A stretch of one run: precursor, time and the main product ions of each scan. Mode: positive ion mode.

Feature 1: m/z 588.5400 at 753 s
(277.1841, 13);(292.0936, 12);(305.2712, 100);(306.3098, 65);(321.0992, 30);(349.0887, 22);(391.2060, 14);(393.1886, 21);(398.0177, 15);(416.2110, 34)
(419.3300, 55);(434.9750, 18);(442.3935, 19);(445.1996, 14);(446.2876, 21);(447.0217, 13);(459.2586, 12);(476.8542, 22);(484.2213, 31);(492.3582, 13)
(497.2474, 21);(501.4977, 22);(512.9928, 35);(527.1696, 14);(528.0376, 12);(529.4154, 40);(530.3546, 13);(541.1660, 20);(542.2612, 21);(543.0298, 15)
(551.7949, 20);(557.5245, 22);(559.2710, 16);(560.1909, 26);(569.3636, 23);(570.6219, 40)

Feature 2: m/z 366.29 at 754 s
(119.1058, 4);(165.0696, 11);(176.2269, 6);(185.0107, 12);(196.9880, 4);(201.0180, 5);(202.9723, 14);(207.1478, 7);(214.0663, 6);(219.0938, 16)
(220.2138, 4);(247.1005, 100);(248.1813, 10);(250.1265, 12);(263.2177, 14);(268.0223, 5);(273.2808, 13);(275.2140, 13);(291.1985, 21);(305.0460, 12)
(307.3680, 11);(318.9934, 40);(319.8599, 5);(323.1456, 6);(349.4276, 18);(351.0471, 15)

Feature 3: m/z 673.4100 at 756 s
(305.1784, 11);(306.2596, 8);(389.1969, 81);(390.2112, 100);(391.2875, 5);(613.3768, 13);(614.4369, 4)

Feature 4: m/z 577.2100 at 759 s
(169.9623, 9);(202.9241, 7);(214.1747, 10);(270.2982, 6);(305.2201, 5);(333.0767, 9);(372.4548, 9);(385.1573, 7);(385.9865, 5);(400.2455, 8)
(403.1485, 8);(408.1047, 12);(413.0889, 5);(414.1740, 7);(430.1708, 36);(431.0388, 14);(435.3459, 7);(451.3018, 10);(465.1775, 5);(480.1933, 9)
(486.7603, 6);(492.9184, 13);(502.2549, 32);(504.1819, 6);(509.1818, 8);(517.0095, 12);(529.9653, 6);(531.0070, 6);(532.3716, 9);(533.3556, 6)
(534.1993, 11);(544.2682, 100);(545.3268, 43);(548.1718, 9);(549.1897, 7);(558.4166, 10)

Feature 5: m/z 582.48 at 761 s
(217.0891, 17);(218.1684, 10);(261.0677, 100);(262.0898, 60);(263.2379, 5);(330.0917, 25);(331.2479, 43);(342.1472, 35);(343.2352, 53);(391.1636, 7)
(434.2378, 4);(451.2287, 7);(452.2065, 21);(455.0924, 8);(456.1621, 55);(457.1449, 4);(509.3061, 5);(523.0988, 8);(535.2574, 72);(536.3312, 7)
(538.3842, 5);(549.3021, 13);(553.2747, 45);(554.3424, 11);(563.2519, 8);(564.1561, 6)

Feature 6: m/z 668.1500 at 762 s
(305.1678, 9);(311.3670, 11);(383.3289, 9);(384.7033, 12);(385.3997, 47);(465.2424, 9);(520.2506, 8);(521.2026, 23);(526.2004, 10);(541.2289, 10)
(542.2561, 32);(543.1848, 28);(544.2416, 17);(555.2344, 13);(565.4939, 14);(567.3096, 8);(581.2273, 8);(593.8346, 8);(595.1763, 18);(597.3077, 16)
(608.1552, 9);(609.2050, 11);(610.1954, 12);(611.4341, 10);(622.5551, 10);(623.3453, 16);(624.3481, 8);(625.3657, 7);(634.7428, 15);(635.5517, 17)
(639.3519, 15);(641.3173, 100);(642.4417, 13);(648.7838, 13);(649.5863, 13);(650.3657, 17)

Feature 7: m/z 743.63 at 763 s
(465.4651, 6);(485.1781, 4);(487.4407, 6);(493.3628, 9);(494.1889, 4);(546.3900, 6);(559.6400, 6);(574.2148, 7);(580.8575, 4);(587.2286, 4)
(594.9919, 5);(596.0137, 13);(615.2396, 7);(618.1067, 5);(624.0948, 4);(631.4037, 5);(639.1804, 5);(642.1721, 4);(669.1650, 7);(671.3608, 16)
(679.8982, 4);(683.4631, 68);(684.4585, 17);(685.6272, 12);(696.6470, 8);(698.4386, 4);(699.5690, 28);(711.6316, 4);(714.7058, 10);(715.3589, 100)
(716.2268, 7);(724.5808, 5);(725.6816, 14);(726.5858, 6)

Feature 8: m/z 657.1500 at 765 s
(317.3738, 15);(373.2997, 17);(406.0918, 37);(509.3101, 20);(515.2324, 16);(528.2316, 17);(529.3629, 13);(530.4831, 27);(531.2990, 62);(539.3874, 13)
(543.9341, 15);(545.0695, 19);(555.3463, 16);(571.2458, 35);(582.1732, 20);(584.3892, 16);(585.7307, 15);(593.2319, 20);(595.4879, 14);(596.2775, 27)
(597.2911, 87);(597.9315, 15);(598.5415, 33);(599.6362, 24);(611.9098, 41);(612.6610, 17);(613.4413, 31);(623.4762, 28);(624.4490, 35);(625.5688, 22)
(628.2272, 100);(629.3356, 27);(637.4381, 28);(638.5034, 91);(639.5251, 46);(640.6283, 13)

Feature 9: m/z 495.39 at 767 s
(244.1817, 20);(255.9861, 35);(328.1255, 20);(337.2398, 21);(345.3211, 20);(347.0233, 85);(348.0242, 67);(349.1487, 19);(359.1225, 18);(365.4055, 27)
(368.1754, 35);(369.1663, 36);(370.2032, 29);(382.3143, 25);(383.0995, 31);(405.1960, 21);(422.3268, 30);(423.4008, 27);(434.1730, 32);(435.2772, 41)
(436.2360, 42);(439.4005, 66);(440.3908, 22);(448.0460, 48);(449.2687, 23);(451.2044, 25);(462.1390, 30);(463.3963, 38);(466.2403, 54);(467.1708, 100)
(468.1296, 53);(476.0298, 38);(477.2870, 49);(478.1188, 26);(480.2285, 22);(481.3358, 41)

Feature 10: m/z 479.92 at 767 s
(234.9168, 19);(305.0589, 64);(332.2958, 38);(333.0820, 61);(333.9070, 31);(347.0861, 13);(347.9961, 13);(349.3235, 13);(353.3851, 17);(354.2576, 28)
(361.1868, 14);(363.3269, 14);(365.3397, 13);(367.0813, 15);(368.0406, 24);(375.1584, 35);(382.1588, 14);(388.2280, 17);(389.0050, 19);(395.1192, 18)
(404.3645, 31);(405.2198, 39);(406.1818, 16);(409.3799, 26);(411.3490, 17);(419.0748, 32);(421.4324, 39);(433.5236, 32);(447.2777, 100);(448.3212, 35)
(449.7019, 19);(451.1667, 45);(452.1251, 14);(461.1337, 52);(462.0423, 41);(466.2649, 21)

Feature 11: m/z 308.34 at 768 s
(137.0466, 60);(191.1810, 6);(195.1610, 5);(208.1939, 6);(219.0578, 7);(221.1996, 5);(234.1994, 18);(236.1257, 9);(249.0874, 5);(252.2017, 5)
(262.1810, 90);(263.2542, 11);(279.1853, 56);(280.2350, 100);(281.1932, 11);(289.2477, 6);(290.3177, 18);(291.2151, 7)

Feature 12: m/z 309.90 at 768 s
(133.1703, 5);(137.1509, 24);(138.0404, 28);(149.1641, 6);(156.8932, 10);(161.0431, 5);(164.9923, 8);(173.0163, 17);(178.9882, 14);(181.9000, 6)
(184.0916, 12);(194.1825, 8);(199.9044, 7);(202.0550, 12);(204.8957, 5);(210.1555, 15);(214.0635, 5);(218.0579, 7);(219.1661, 5);(221.2343, 8)
(223.9146, 7);(237.2326, 10);(238.2477, 6);(245.2425, 5);(249.1568, 26);(262.2026, 7);(263.2340, 100);(264.2876, 6);(265.0678, 12);(269.1324, 8)
(280.1539, 34);(281.2654, 70);(291.2119, 37);(293.0592, 10);(296.8370, 9)

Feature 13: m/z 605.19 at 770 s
(354.2822, 8);(374.1761, 7);(432.3166, 7);(437.2254, 9);(449.2552, 7);(455.1843, 7);(457.3519, 7);(458.6748, 7);(479.2798, 25);(484.2219, 16)
(485.2227, 10);(486.3215, 18);(493.1335, 8);(498.3659, 7);(499.3137, 8);(500.3708, 32);(514.3578, 7);(528.2480, 7);(529.2493, 15);(530.2290, 86)
(531.2227, 22);(532.2662, 21);(544.3845, 7);(545.3279, 20);(546.2565, 13);(547.6027, 7);(559.3004, 9);(560.6501, 7);(561.3505, 18);(572.3834, 11)
(573.4323, 8);(575.2262, 12);(576.2253, 100);(577.2964, 10);(586.3270, 25);(587.4030, 13)

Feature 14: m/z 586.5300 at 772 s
(307.0642, 21);(348.3355, 26);(416.2771, 21);(430.1109, 54);(439.1818, 27);(440.2360, 19);(451.2488, 16);(458.3015, 45);(460.2384, 24);(461.2630, 17)
(475.1662, 16);(481.1710, 29);(495.3450, 16);(497.4377, 18);(498.4203, 17);(500.7651, 17);(513.1365, 38);(518.0790, 20);(525.1747, 16);(526.2570, 30)
(527.3353, 67);(528.3536, 17);(539.4644, 21);(541.2184, 25);(542.1592, 19);(543.1240, 19);(553.2668, 49);(554.2220, 51);(555.2041, 48);(556.1830, 26)
(557.1716, 100);(558.1771, 70);(559.1735, 22);(567.5640, 48);(568.6196, 44);(569.5064, 23)

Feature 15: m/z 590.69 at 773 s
(220.9727, 21);(300.9467, 19);(305.3051, 20);(308.3298, 19);(333.3886, 20);(421.3013, 29);(425.4554, 22);(443.2947, 21);(457.0045, 18);(478.2275, 22)
(488.0968, 23);(489.2938, 27);(499.4137, 18);(501.5228, 36);(503.4191, 22);(506.0952, 20);(515.3276, 23);(516.2399, 19);(522.2710, 24);(527.4758, 33)
(529.3241, 58);(530.3622, 39);(531.4646, 100);(543.4170, 32);(544.3000, 37);(545.3937, 59);(546.2452, 83);(547.1741, 65);(557.4604, 68);(558.2507, 57)
(559.1877, 47);(561.3212, 52);(562.5094, 50);(571.4177, 86);(572.4318, 91);(573.4547, 26)

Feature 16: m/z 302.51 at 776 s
(136.0902, 16);(159.2021, 6);(177.1248, 16);(206.1493, 18);(219.0536, 10);(250.2403, 100);(256.2223, 4);(258.2072, 5);(271.8652, 17);(274.1461, 60)
(277.2362, 25);(284.1298, 9);(288.1091, 12)

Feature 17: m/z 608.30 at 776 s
(355.0541, 19);(358.1934, 21);(363.9693, 23);(369.9973, 21);(423.1577, 19);(463.4606, 27);(465.0487, 31);(466.0957, 19);(481.9918, 30);(483.2925, 51)
(495.2232, 63);(503.1789, 20);(507.2583, 25);(519.5133, 19);(523.1572, 22);(533.2036, 41);(534.2828, 30);(539.0643, 27);(540.0196, 22);(546.6511, 22)
(547.5052, 35);(549.4402, 44);(551.9491, 19);(561.4432, 48);(562.3078, 100);(563.5761, 31);(564.2902, 21);(571.3965, 28);(575.3279, 87);(576.1256, 30)
(576.7377, 22);(577.4136, 39);(579.2568, 25);(580.2165, 62);(589.4225, 94);(590.4203, 28)

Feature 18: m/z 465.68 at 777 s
(176.0673, 28);(199.2310, 40);(254.2350, 30);(288.9380, 34);(305.1991, 28);(318.6996, 72);(329.3379, 82);(330.0204, 37);(336.1329, 29);(337.2791, 43)
(338.1601, 68);(350.7695, 54);(353.9490, 43);(362.3181, 28);(365.1284, 31);(368.1329, 50);(375.9172, 27);(380.8926, 32);(381.9206, 32);(392.3996, 33)
(393.1099, 53);(398.0026, 33);(401.3438, 34);(407.1049, 70);(407.8935, 30);(420.1721, 73);(422.2494, 97);(428.3626, 33);(429.3210, 27);(433.4553, 100)
(434.3235, 49);(435.1114, 54);(437.2825, 48);(438.0633, 33);(448.1319, 31);(451.0933, 67)

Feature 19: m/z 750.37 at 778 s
(305.1944, 12);(386.2691, 72);(413.9331, 8);(430.2013, 56);(499.2903, 20);(507.2358, 10);(511.2976, 37);(546.5850, 9);(555.4004, 28);(582.2549, 11)
(586.3901, 9);(602.4006, 47);(603.2754, 19);(613.2057, 9);(620.3311, 18);(621.3148, 10);(622.2195, 10);(623.6164, 12);(624.2335, 100);(625.4070, 24)
(652.1851, 8);(660.0432, 9);(682.2034, 11);(687.4345, 12);(690.3487, 18);(691.3761, 10);(703.1254, 27);(706.2984, 26);(715.2375, 9);(717.4193, 29)
(721.5870, 10);(722.4335, 39);(731.3358, 38);(732.3267, 13);(736.4314, 13);(738.7958, 12)

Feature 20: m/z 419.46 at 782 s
(293.0828, 4);(294.2718, 5);(315.2290, 11);(345.1584, 100);(346.2361, 9);(347.3340, 5);(361.3169, 4);(391.1450, 83);(392.2452, 58);(393.2154, 6)

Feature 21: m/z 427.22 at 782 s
(335.2698, 5);(362.9287, 26);(377.0074, 14);(379.1347, 17);(381.2189, 14);(409.0509, 100)

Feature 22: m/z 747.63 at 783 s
(463.3372, 40);(464.3762, 24);(465.3955, 28);(469.2882, 19);(477.4799, 19);(481.4251, 16);(565.5164, 23);(585.1227, 18);(601.2150, 22);(605.4682, 25)
(622.4143, 67);(623.5367, 34);(628.4473, 23);(644.5159, 18);(648.6653, 18);(659.5898, 16);(661.5443, 23);(670.8517, 20);(674.5223, 43);(676.2406, 19)
(687.4653, 33);(688.5829, 34);(689.4330, 57);(690.2924, 20);(703.1885, 100);(703.9362, 17);(704.6646, 64);(705.5046, 48);(715.1722, 29);(715.8754, 23)
(716.7089, 55);(718.3097, 65);(720.3729, 36);(728.5767, 24);(729.6415, 64);(730.7764, 54)

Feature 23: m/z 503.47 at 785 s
(170.0083, 12);(356.1381, 72);(357.2656, 14);(361.1638, 13);(375.1277, 12);(377.1158, 18);(378.1262, 15);(382.1662, 9);(389.4530, 10);(398.2048, 22)
(405.2106, 26);(412.3311, 13);(413.2179, 10);(415.4625, 19);(429.3502, 28);(430.2763, 33);(431.4062, 11);(435.0578, 11);(439.3163, 13);(441.3345, 30)
(442.2689, 22);(443.3270, 36);(445.4598, 75);(446.4508, 13);(456.2679, 24);(457.3792, 21);(458.4480, 17);(459.3715, 67);(466.2672, 13);(470.1929, 20)
(471.4165, 32);(474.3181, 100);(475.2976, 20);(484.2969, 59);(485.2873, 67);(486.3237, 26)

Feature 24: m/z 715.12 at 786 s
(308.3816, 40);(430.0881, 17);(432.3138, 18);(531.4399, 14);(556.8972, 23);(567.4084, 19);(568.1661, 25);(574.8350, 14);(588.1855, 18);(589.0277, 42)
(590.2271, 17);(602.3193, 34);(603.2736, 14);(629.4008, 16);(635.3313, 22);(636.2121, 14);(639.2428, 16);(641.2671, 14);(646.0178, 17);(647.0200, 15)
(651.6069, 16);(654.2499, 52);(655.4025, 100);(656.5868, 40);(657.5802, 19);(669.1023, 20);(670.4062, 18);(671.4606, 29);(681.4140, 20);(682.4979, 23)
(683.3833, 22);(685.4387, 24);(695.5398, 24);(697.2482, 22);(698.3539, 17);(713.5242, 16)

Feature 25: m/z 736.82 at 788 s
(467.7076, 15);(468.4118, 16);(476.0323, 17);(552.2574, 20);(553.2668, 20);(568.1642, 30);(569.3428, 18);(571.1329, 19);(572.9822, 35);(579.3252, 21)
(589.2787, 41);(590.1682, 39);(596.0350, 19);(599.8627, 28);(608.1910, 21);(611.0814, 27);(612.2699, 16);(616.4968, 17);(624.1794, 21);(645.7213, 22)
(649.5114, 17);(652.1337, 33);(661.1581, 23);(667.9758, 83);(673.7546, 23);(675.4388, 29);(676.2643, 85);(677.4622, 100);(679.0486, 28);(689.6558, 52)
(691.7192, 22);(693.3257, 19);(703.9321, 55);(704.8019, 28);(709.4369, 16);(718.1327, 37)

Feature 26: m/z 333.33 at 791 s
(136.0303, 13);(147.9004, 5);(165.0884, 6);(185.8718, 33);(187.0044, 19);(191.1568, 5);(206.0341, 20);(207.1089, 37);(208.0811, 8);(261.0723, 100)
(272.0247, 20);(287.1009, 8);(289.1116, 5);(290.1819, 7);(304.1127, 4);(305.1852, 14);(315.1350, 5);(316.1091, 4)

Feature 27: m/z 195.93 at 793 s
(136.8405, 10);(137.9632, 4);(151.8693, 71);(167.1800, 95);(179.1911, 100)

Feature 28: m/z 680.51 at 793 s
(430.2692, 6);(576.2732, 11);(608.3024, 4);(624.2307, 5);(652.2673, 100);(653.2616, 31)

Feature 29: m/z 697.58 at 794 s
(305.2856, 17);(311.7180, 10);(389.2185, 100);(390.3267, 11);(391.1516, 14);(413.1400, 56);(414.2234, 64);(415.4465, 45);(480.0552, 9);(480.8507, 11)
(500.4818, 12);(550.2812, 12);(551.2621, 14);(559.9104, 11);(569.0400, 13);(571.6403, 13);(573.0195, 22);(573.6638, 12);(586.0646, 13);(610.9101, 11)
(628.0348, 10);(628.9001, 10);(636.2496, 13);(638.1689, 13);(639.3480, 31);(650.7375, 23);(653.5375, 10);(664.6523, 17);(665.5378, 12);(666.6039, 9)
(668.2909, 95);(669.3231, 67);(670.2097, 30);(678.5573, 11);(679.4249, 16)

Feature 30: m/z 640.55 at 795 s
(277.0671, 50);(357.2650, 31);(358.3411, 9);(389.2245, 25);(390.1107, 62);(396.0334, 7);(402.2373, 40);(446.2053, 15);(493.2040, 7);(494.2489, 7)
(498.8867, 12);(504.0876, 7);(513.4457, 9);(514.2894, 22);(515.1122, 100);(516.1609, 11);(555.1046, 39);(565.5122, 11);(567.3350, 6);(571.2485, 10)
(572.2001, 7);(580.1740, 9);(581.2109, 14);(583.3183, 7);(593.1979, 7);(594.0275, 10);(595.3217, 20);(597.3823, 11);(607.2650, 8);(608.3398, 16)
(609.6447, 13);(611.2429, 27);(612.3636, 12);(613.3009, 12);(621.3372, 11);(622.2533, 8)

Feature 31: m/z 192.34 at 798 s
(62.9267, 7);(66.9304, 4);(146.0728, 4);(149.9734, 29);(162.8542, 20);(163.9309, 5);(173.0724, 66);(174.0905, 100);(174.9436, 60);(175.8378, 33)

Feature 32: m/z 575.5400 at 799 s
(332.1275, 18);(391.0900, 14);(407.1626, 14);(412.0650, 21);(427.3743, 25);(428.2240, 29);(463.3157, 46);(470.0961, 16);(473.5104, 17);(476.7528, 22)
(485.0392, 19);(490.0643, 14);(491.0352, 19);(502.1932, 27);(506.4370, 35);(507.2305, 38);(511.9436, 16);(513.4723, 34);(514.1514, 29);(515.1688, 31)
(516.4851, 39);(517.5567, 49);(528.2842, 100);(529.3333, 45);(530.5104, 20);(531.4294, 48);(540.8934, 15);(542.2539, 24);(543.3677, 25);(544.3470, 20)
(546.3359, 45);(547.2742, 14);(556.2198, 64);(556.8673, 43);(557.5500, 73);(558.6783, 20)

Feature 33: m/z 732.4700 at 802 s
(429.1606, 25);(430.1939, 29);(451.1176, 39);(453.0727, 70);(475.1412, 32);(481.4727, 26);(530.1530, 24);(537.8283, 51);(559.4929, 27);(569.1053, 37)
(573.3883, 29);(584.1493, 100);(584.9991, 35);(592.1926, 25);(595.2668, 27);(602.0902, 28);(605.1416, 49);(619.0121, 52);(630.5277, 69);(646.4492, 30)
(653.1853, 48);(657.5342, 37);(663.9740, 29);(669.8735, 44);(670.8733, 26);(671.6317, 61);(672.6110, 34);(673.4615, 64);(687.2600, 42);(688.2332, 47)
(699.5546, 75);(701.4470, 43);(703.0427, 55);(713.5432, 41);(714.4519, 52);(722.4272, 25)

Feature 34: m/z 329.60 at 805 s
(147.9892, 100);(159.8369, 29);(173.1469, 11);(181.0111, 25);(182.0487, 16);(182.8636, 32);(184.1574, 10);(188.1797, 17);(193.1128, 10);(195.2279, 16)
(196.9847, 28);(201.1189, 28);(205.0608, 36);(212.9984, 15);(217.1594, 32);(218.9161, 17);(223.9496, 16);(229.1178, 18);(231.0414, 25);(232.0629, 13)
(241.0770, 14);(251.2334, 10);(260.8892, 58);(272.8096, 28);(283.0910, 19);(284.1956, 19);(285.2016, 35);(286.0344, 21);(288.9811, 45);(293.3166, 9)
(296.1567, 20);(298.0361, 12);(299.8823, 90);(311.2075, 27);(312.1171, 30);(313.1307, 21)

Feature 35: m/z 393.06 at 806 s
(126.0400, 6);(142.8441, 13);(181.0631, 13);(201.9544, 5);(203.0065, 11);(239.1153, 6);(254.0092, 5);(257.1046, 100);(258.2523, 5);(264.0489, 8)
(265.1019, 4);(266.0560, 12);(267.1266, 20);(268.2143, 4);(281.1320, 13);(290.2966, 51);(302.1472, 5);(331.9726, 13);(333.1968, 12);(334.2994, 8)
(335.3224, 48);(347.2227, 6);(348.1230, 5);(349.0797, 8);(361.3560, 13);(364.2995, 8);(374.0965, 64);(375.2173, 27);(376.1855, 4)

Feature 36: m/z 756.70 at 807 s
(551.7742, 5);(572.8093, 7);(573.5590, 15);(574.5446, 10);(670.8019, 4);(683.3829, 4);(695.8472, 13);(696.7744, 61);(697.4924, 100);(698.4182, 45)
(708.8387, 6);(710.2522, 4);(711.6068, 7);(723.3986, 7);(725.7214, 7);(737.5568, 9);(738.6263, 5);(739.8075, 9)

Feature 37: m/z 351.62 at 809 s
(160.0277, 8);(165.0085, 6);(170.1261, 27);(181.1656, 11);(197.0760, 9);(203.1374, 7);(204.0846, 11);(205.0707, 7);(207.1231, 11);(212.8089, 6)
(214.0968, 11);(216.9474, 12);(222.9870, 57);(226.1628, 12);(229.1462, 13);(233.1370, 21);(237.2109, 25);(240.9159, 15);(253.1430, 11);(255.0378, 8)
(259.3183, 8);(269.1262, 22);(283.9564, 19);(288.1855, 14);(291.2216, 9);(293.2310, 100);(294.2765, 12);(300.2747, 11);(307.2827, 36);(319.2271, 79)
(321.6718, 59);(323.2308, 58);(324.3564, 6);(325.0922, 12);(333.0813, 77);(334.1946, 43)

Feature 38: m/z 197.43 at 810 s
(71.9272, 12);(100.0938, 7);(110.8709, 50);(123.0063, 100);(124.1110, 19);(125.0170, 18);(138.9989, 13);(154.0737, 11);(165.2143, 50);(179.0279, 13)
(180.0174, 19)

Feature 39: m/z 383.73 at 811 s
(123.1389, 4);(144.0527, 6);(154.9552, 10);(181.0310, 9);(196.8913, 4);(202.0724, 5);(203.1270, 12);(207.9524, 5);(214.0143, 7);(230.1123, 12)
(236.7506, 4);(251.0811, 9);(268.1775, 7);(272.0664, 27);(278.3410, 6);(287.0159, 13);(293.1281, 7);(293.9676, 6);(310.1407, 7);(315.0792, 8)
(315.8482, 7);(321.0464, 10);(323.3459, 4);(325.2766, 22);(327.2064, 12);(328.0332, 5);(338.6867, 20);(340.9791, 5);(349.0887, 73);(351.3238, 25)
(353.2689, 16);(356.1668, 5);(363.3954, 8);(365.1136, 32);(366.0335, 100);(367.2329, 22)

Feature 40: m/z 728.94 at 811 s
(305.2496, 6);(308.2588, 6);(373.1989, 12);(430.1659, 9);(433.2444, 8);(477.2445, 6);(509.2440, 8);(555.2769, 9);(563.1412, 5);(602.2949, 7)
(607.1962, 9);(609.2994, 8);(623.3530, 27);(624.2362, 6);(637.2023, 4);(653.2494, 42);(654.2411, 9);(655.2832, 13);(656.3428, 6);(669.5096, 4)
(699.2560, 100);(700.2734, 25)

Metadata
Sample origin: Mus musculus
Mass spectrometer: LTQ FT
This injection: material: trunk tissue section
Dataset: mouse embryo tissue section nanoDESI data dependent collection
Repository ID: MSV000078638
